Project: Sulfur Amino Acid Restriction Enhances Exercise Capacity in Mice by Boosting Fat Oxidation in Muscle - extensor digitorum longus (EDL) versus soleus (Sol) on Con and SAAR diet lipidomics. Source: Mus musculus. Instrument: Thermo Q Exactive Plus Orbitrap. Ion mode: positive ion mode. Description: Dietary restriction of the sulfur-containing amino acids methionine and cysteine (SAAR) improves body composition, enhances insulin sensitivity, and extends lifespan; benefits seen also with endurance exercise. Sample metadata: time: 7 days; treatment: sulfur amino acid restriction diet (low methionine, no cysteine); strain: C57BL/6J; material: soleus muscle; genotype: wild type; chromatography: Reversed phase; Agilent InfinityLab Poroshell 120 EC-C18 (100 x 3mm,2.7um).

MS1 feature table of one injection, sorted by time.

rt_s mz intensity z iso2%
792 723.579 4.9e5 - -
792 851.589 2.6e5 1 -
792 638.607 2.5e5 1 -
792 507.513 1.8e5 - -
793 830.733 1.1e6 1 18
793 716.664 6.4e5 1 -
793 386.341 5.0e5 1 -
793 795.706 4.9e5 1 -
793 858.764 3.5e5 1 -
793 839.562 2.7e5 - -
793 686.192 2.6e5 - -
795 632.527 7.9e5 1 -
795 816.717 5.3e5 1 -
795 411.382 4.7e5 1 -
795 627.475 3.7e5 1 -
795 613.459 3.0e5 1 -
795 589.460 2.8e5 - -
795 428.409 2.1e5 - -
796 630.511 1.4e6 1 -
796 728.519 1.1e6 1 -
796 604.496 8.1e5 1 -
796 576.465 6.8e5 1 -
796 867.584 4.0e5 1 -
796 383.351 4.0e5 1 -
796 620.491 2.5e5 - -
796 491.481 2.3e5 1 -
796 508.508 2.2e5 1 -
796 733.690 1.8e5 - -
796 872.780 1.8e5 - -
797 578.375 2.1e5 - -
797 761.695 1.8e5 - -
797 514.388 1.7e5 - -
799 462.146 1.9e5 - -
800 679.448 1.7e6 1 12
800 878.568 1.6e6 1 15
800 766.552 5.1e5 1 -
800 609.591 3.8e5 1 -
800 778.552 2.3e5 - -
800 814.557 2.2e5 1 -
800 399.361 2.2e5 - -
800 752.535 2.0e5 1 -
802 784.487 4.8e5 1 -
802 802.534 4.3e5 - -
802 381.335 3.4e5 - -
802 814.535 2.6e5 1 -
803 714.505 7.7e5 1 -
803 630.450 3.5e5 1 -
803 568.565 2.0e5 - -
804 744.552 8.1e5 1 14
804 729.589 6.1e5 1 -
804 768.552 5.5e5 1 -
804 738.506 4.7e5 1 -
804 533.383 3.2e5 - -
804 798.690 2.8e5 - -
804 876.549 2.6e5 1 -
804 551.539 2.3e5 - -
804 573.521 2.1e5 - -
804 811.701 1.8e5 - -
804 834.728 1.7e5 - -
804 998.287 1.7e5 - -
806 519.513 7.4e5 1 -
806 790.702 4.2e5 1 21
806 498.357 2.4e5 - -
806 937.528 2.2e5 1 -
806 868.524 2.2e5 - -
806 394.403 2.1e5 - -
807 760.691 2.9e5 - -
807 421.367 2.0e5 - -
807 727.571 1.8e5 - -
809 491.409 1.2e6 1 -
809 524.373 1.1e6 1 -
809 678.675 3.7e5 1 -
809 578.513 2.9e5 1 -
809 611.477 2.0e5 - -
810 435.393 1.2e6 1 -
810 477.441 9.0e5 1 -
810 768.531 7.6e5 1 -
810 608.597 7.4e5 1 -
810 416.388 7.2e5 1 -
810 564.428 7.0e5 1 -
810 368.351 4.2e5 - -
810 727.670 4.0e5 1 -
810 620.633 3.4e5 1 -
810 591.570 3.1e5 1 -
810 534.451 2.8e5 - -
810 780.532 2.6e5 1 -
810 510.524 2.3e5 - -
810 566.586 2.2e5 - -
810 493.497 1.9e5 - -
810 546.451 1.9e5 - -
810 503.493 1.7e5 - -
811 412.317 1.5e6 1 -
811 463.425 6.6e5 1 -
811 779.664 6.2e5 1 -
811 790.557 5.0e5 1 -
811 543.510 2.8e5 - -
811 594.618 2.1e5 - -
813 608.633 5.2e5 1 -
813 445.367 5.1e5 1 -
813 649.401 4.7e5 1 -
